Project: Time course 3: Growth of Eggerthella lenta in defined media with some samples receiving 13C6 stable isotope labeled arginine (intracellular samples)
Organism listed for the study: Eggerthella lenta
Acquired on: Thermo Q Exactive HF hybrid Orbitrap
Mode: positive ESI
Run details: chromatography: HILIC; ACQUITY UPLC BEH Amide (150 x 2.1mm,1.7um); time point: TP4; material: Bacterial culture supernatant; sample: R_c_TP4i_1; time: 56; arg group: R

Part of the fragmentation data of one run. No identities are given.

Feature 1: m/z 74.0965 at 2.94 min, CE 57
74.097: 9999 / 74.060: 58

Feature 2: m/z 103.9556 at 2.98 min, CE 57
62.929: 9999

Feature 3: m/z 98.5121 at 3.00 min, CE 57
56.942: 9999 / 72.937: 9696 / 90.948: 4331 / 55.935: 3191 / 57.935: 901 / 70.065: 336 / 57.943: 250

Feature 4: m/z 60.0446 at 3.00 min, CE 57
58.254: 9999

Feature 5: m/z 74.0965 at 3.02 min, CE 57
74.096: 9999

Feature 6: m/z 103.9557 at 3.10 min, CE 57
62.929: 9999

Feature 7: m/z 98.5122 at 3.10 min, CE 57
72.937: 9999 / 90.948: 7162 / 56.943: 6879 / 55.935: 3098 / 57.935: 731 / 70.065: 273 / 73.938: 255

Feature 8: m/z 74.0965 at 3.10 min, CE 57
74.097: 9999

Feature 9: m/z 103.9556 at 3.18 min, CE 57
62.929: 9999

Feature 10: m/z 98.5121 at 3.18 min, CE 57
72.937: 9999 / 56.942: 8910 / 90.948: 4912 / 55.935: 2737 / 57.935: 814 / 70.065: 302 / 73.938: 220

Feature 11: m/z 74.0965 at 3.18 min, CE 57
74.097: 9999

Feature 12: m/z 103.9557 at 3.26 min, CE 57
62.929: 9999

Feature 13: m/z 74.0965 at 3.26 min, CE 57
74.097: 9999 / 74.060: 66

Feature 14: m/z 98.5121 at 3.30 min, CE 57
56.943: 9999 / 72.937: 9911 / 90.948: 4292 / 55.935: 3264 / 57.935: 759 / 57.943: 270 / 70.065: 263 / 73.938: 209

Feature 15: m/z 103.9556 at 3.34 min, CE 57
62.929: 9999

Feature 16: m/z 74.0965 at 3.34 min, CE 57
74.097: 9999

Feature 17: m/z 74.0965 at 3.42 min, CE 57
74.097: 9999

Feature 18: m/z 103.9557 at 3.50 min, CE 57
62.929: 9999

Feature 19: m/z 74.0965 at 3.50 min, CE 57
74.097: 9999

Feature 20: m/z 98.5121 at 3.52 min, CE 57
72.937: 9999 / 56.942: 8578 / 90.948: 5698 / 55.935: 3303 / 57.935: 674 / 73.938: 245 / 70.065: 226

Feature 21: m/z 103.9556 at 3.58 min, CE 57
62.929: 9999

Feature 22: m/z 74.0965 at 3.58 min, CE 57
74.097: 9999 / 74.060: 79

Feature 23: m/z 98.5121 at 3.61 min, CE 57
72.937: 9999 / 90.948: 7319 / 56.943: 7050 / 55.935: 3103 / 57.935: 766 / 70.065: 276 / 73.938: 248 / 57.943: 213

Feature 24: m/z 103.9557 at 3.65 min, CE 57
62.929: 9999

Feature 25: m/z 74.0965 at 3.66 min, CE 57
74.096: 9999

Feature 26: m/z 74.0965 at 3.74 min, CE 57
74.097: 9999 / 74.060: 71

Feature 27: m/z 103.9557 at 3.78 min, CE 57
62.929: 9999

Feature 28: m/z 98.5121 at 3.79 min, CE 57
72.937: 9999 / 56.942: 7861 / 90.948: 6547 / 55.935: 3183 / 57.935: 732 / 73.938: 258 / 70.065: 230

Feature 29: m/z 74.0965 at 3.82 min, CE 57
74.097: 9999 / 74.060: 55

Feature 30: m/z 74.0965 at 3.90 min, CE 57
74.097: 9999

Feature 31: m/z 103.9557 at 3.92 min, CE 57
62.929: 9999

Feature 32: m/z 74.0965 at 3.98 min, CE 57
74.097: 9999

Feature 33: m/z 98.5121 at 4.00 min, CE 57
72.937: 9999 / 56.942: 8642 / 90.948: 5317 / 55.935: 3195 / 57.935: 729 / 73.938: 244 / 70.065: 233 / 57.943: 225 / 74.953: 205

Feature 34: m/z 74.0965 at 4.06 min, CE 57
74.097: 9999 / 74.060: 53

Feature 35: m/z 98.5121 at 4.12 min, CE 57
72.937: 9999 / 56.943: 8012 / 90.948: 5122 / 55.935: 2917 / 57.935: 594 / 70.065: 258

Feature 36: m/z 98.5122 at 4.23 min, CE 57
72.937: 9999 / 56.943: 7890 / 90.948: 5986 / 55.935: 3081 / 57.935: 650 / 57.943: 257 / 73.938: 210

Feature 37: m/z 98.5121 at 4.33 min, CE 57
72.937: 9999 / 56.942: 7826 / 90.948: 6083 / 55.935: 3366 / 57.935: 583 / 73.938: 244

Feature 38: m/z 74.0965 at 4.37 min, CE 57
74.097: 9999

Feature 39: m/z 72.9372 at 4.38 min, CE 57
55.055: 9999 / 56.050: 8505 / 57.058: 3069 / 56.058: 1411 / 58.061: 819 / 51.111: 693 / 59.760: 688

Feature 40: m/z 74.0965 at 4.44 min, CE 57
74.097: 9999

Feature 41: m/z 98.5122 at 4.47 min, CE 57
56.943: 9999 / 72.937: 9970 / 90.948: 4343 / 55.935: 3369 / 57.935: 548 / 73.938: 277 / 57.943: 275

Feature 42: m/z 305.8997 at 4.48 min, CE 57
140.539: 9999 / 72.937: 9413 / 53.767: 9247 / 68.875: 8891

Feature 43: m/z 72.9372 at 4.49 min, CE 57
55.055: 9999 / 56.050: 8706 / 57.058: 3978 / 56.058: 1901 / 61.220: 640 / 50.581: 630 / 66.722: 618

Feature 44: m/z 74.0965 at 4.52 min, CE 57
74.097: 9999

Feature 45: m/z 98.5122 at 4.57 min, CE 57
72.937: 9999 / 56.943: 9189 / 90.948: 4604 / 55.935: 3161 / 57.935: 545 / 73.938: 227

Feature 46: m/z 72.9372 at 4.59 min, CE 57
56.050: 9999 / 55.055: 9880 / 57.058: 3801 / 56.058: 2589 / 51.380: 626

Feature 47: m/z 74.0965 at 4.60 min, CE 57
74.097: 9999

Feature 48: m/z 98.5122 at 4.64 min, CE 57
72.937: 9999 / 56.943: 9682 / 90.948: 4907 / 55.935: 3564 / 57.935: 453 / 73.938: 290 / 57.943: 247

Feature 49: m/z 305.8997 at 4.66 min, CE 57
72.937: 9999 / 112.119: 9433 / 55.934: 9345 / 211.189: 9101

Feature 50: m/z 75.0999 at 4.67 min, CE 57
75.100: 9999

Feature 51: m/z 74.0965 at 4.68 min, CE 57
74.097: 9999

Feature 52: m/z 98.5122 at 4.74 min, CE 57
72.937: 9999 / 56.943: 9350 / 90.948: 5180 / 55.935: 3491 / 57.935: 436 / 73.938: 282 / 57.943: 202

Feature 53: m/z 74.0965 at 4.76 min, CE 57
74.097: 9999

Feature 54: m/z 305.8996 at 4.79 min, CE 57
220.877: 9999 / 75.092: 7968 / 226.894: 7504 / 67.272: 7485 / 115.470: 7446 / 78.606: 7079 / 59.709: 6645

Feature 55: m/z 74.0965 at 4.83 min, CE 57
74.097: 9999

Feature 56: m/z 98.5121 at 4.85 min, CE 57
72.937: 9999 / 56.942: 9247 / 90.948: 4489 / 55.935: 3237 / 57.935: 455 / 73.938: 232 / 57.943: 223

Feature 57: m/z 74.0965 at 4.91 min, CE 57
74.097: 9999

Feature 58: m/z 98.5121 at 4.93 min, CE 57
56.942: 9999 / 72.937: 8974 / 90.948: 3520 / 55.935: 3022 / 57.935: 392 / 57.943: 278

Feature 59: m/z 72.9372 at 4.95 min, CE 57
55.055: 9999 / 56.050: 4317 / 57.058: 1545 / 53.039: 674 / 56.058: 652 / 51.734: 394 / 56.487: 347 / 58.669: 323

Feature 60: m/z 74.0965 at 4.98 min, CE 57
74.097: 9999

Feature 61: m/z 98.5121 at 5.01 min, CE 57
56.943: 9999 / 72.937: 7446 / 55.935: 3037 / 90.948: 2605 / 57.935: 293 / 73.938: 207

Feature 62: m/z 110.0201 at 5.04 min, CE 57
87.004: 9999 / 75.722: 4726 / 93.564: 4461 / 107.341: 4416 / 63.790: 4379 / 75.408: 3839

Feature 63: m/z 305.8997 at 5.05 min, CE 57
226.894: 9999 / 110.453: 9594 / 153.303: 8598 / 55.935: 8446 / 143.276: 7973 / 96.174: 7953 / 80.708: 7895 / 57.800: 7782 / 281.555: 7529 / 64.809: 7363 / 164.751: 7314

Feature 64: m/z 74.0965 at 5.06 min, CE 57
74.097: 9999

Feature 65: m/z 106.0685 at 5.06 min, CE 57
64.927: 9999 / 89.042: 455 / 60.045: 380 / 61.011: 318

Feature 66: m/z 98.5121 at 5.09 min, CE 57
56.942: 9999 / 72.937: 9506 / 90.948: 3730 / 55.935: 3022 / 57.935: 300 / 57.943: 247 / 73.938: 230

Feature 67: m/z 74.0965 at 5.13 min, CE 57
74.096: 9999

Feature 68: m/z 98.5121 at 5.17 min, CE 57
72.937: 9999 / 56.942: 9950 / 90.948: 4770 / 55.935: 3547 / 57.935: 458 / 73.938: 322 / 70.065: 260 / 57.943: 215

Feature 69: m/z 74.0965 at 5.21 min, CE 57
74.097: 9999 / 56.050: 63

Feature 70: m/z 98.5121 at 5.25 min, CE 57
72.937: 9999 / 56.943: 9530 / 90.948: 4863 / 55.935: 3798 / 57.935: 383 / 57.943: 308 / 73.938: 244 / 70.065: 214

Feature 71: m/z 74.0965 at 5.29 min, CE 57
74.097: 9999

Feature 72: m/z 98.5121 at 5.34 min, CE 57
72.937: 9999 / 56.943: 8354 / 90.948: 6327 / 55.935: 3086 / 57.935: 287 / 70.065: 260 / 57.943: 215 / 73.938: 211 / 74.953: 206

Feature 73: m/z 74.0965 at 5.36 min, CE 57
74.097: 9999

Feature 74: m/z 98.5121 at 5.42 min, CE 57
72.937: 9999 / 56.943: 9267 / 90.948: 5805 / 55.935: 3425 / 57.943: 374 / 57.935: 304 / 70.065: 255 / 74.953: 211

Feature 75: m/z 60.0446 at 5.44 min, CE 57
60.045: 9999 / 58.041: 56

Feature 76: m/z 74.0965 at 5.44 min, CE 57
74.097: 9999

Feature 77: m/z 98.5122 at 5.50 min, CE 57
72.937: 9999 / 56.943: 8979 / 90.948: 5039 / 55.935: 3759 / 57.935: 425 / 70.065: 374

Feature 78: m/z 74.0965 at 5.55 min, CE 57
74.097: 9999 / 74.060: 52

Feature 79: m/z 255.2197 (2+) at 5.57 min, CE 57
72.081: 9999 / 255.220: 5488 / 81.070: 1525 / 356.280: 1448 / 123.117: 1130 / 98.097: 404 / 79.054: 378 / 67.054: 296 / 95.086: 217 / 73.084: 206

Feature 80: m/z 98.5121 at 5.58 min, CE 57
72.937: 9999 / 56.943: 8842 / 90.948: 5512 / 55.935: 3598 / 57.935: 315 / 57.943: 283 / 70.065: 261 / 73.938: 246

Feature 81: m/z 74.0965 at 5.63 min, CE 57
74.097: 9999 / 57.045: 70

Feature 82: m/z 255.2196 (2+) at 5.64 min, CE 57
72.081: 9999 / 255.219: 6498 / 81.070: 1627 / 356.280: 1620 / 123.117: 1188 / 98.096: 428 / 67.054: 323 / 79.054: 314 / 73.084: 287 / 357.283: 242 / 95.085: 223

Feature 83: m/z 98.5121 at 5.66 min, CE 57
72.937: 9999 / 56.942: 7509 / 90.948: 6518 / 55.935: 3318 / 57.935: 413 / 70.065: 266 / 73.938: 243

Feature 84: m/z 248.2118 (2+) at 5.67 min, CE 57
248.212: 9999 / 72.081: 9696 / 58.065: 8412 / 81.070: 3152 / 123.117: 2590 / 356.280: 2481 / 342.264: 1805 / 79.054: 643 / 67.054: 548 / 84.081: 508 / 95.086: 475 / 98.097: 386 / 57.070: 300 / 357.283: 294

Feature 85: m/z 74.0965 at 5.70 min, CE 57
74.097: 9999

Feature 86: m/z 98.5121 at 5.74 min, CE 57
72.937: 9999 / 90.948: 8598 / 56.943: 7255 / 55.935: 3703 / 70.065: 490 / 57.935: 369 / 73.938: 220

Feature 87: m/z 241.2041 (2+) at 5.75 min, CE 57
58.065: 9999 / 241.204: 3300 / 342.264: 2246 / 81.070: 1813 / 123.117: 1525 / 84.081: 543 / 343.267: 392 / 79.054: 370 / 67.054: 340 / 140.144: 323 / 95.085: 300

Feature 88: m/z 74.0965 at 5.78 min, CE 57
74.097: 9999

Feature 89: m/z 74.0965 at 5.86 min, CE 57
74.097: 9999

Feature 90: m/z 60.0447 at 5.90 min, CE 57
60.045: 9999 / 52.014: 75

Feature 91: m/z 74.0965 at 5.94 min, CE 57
74.097: 9999
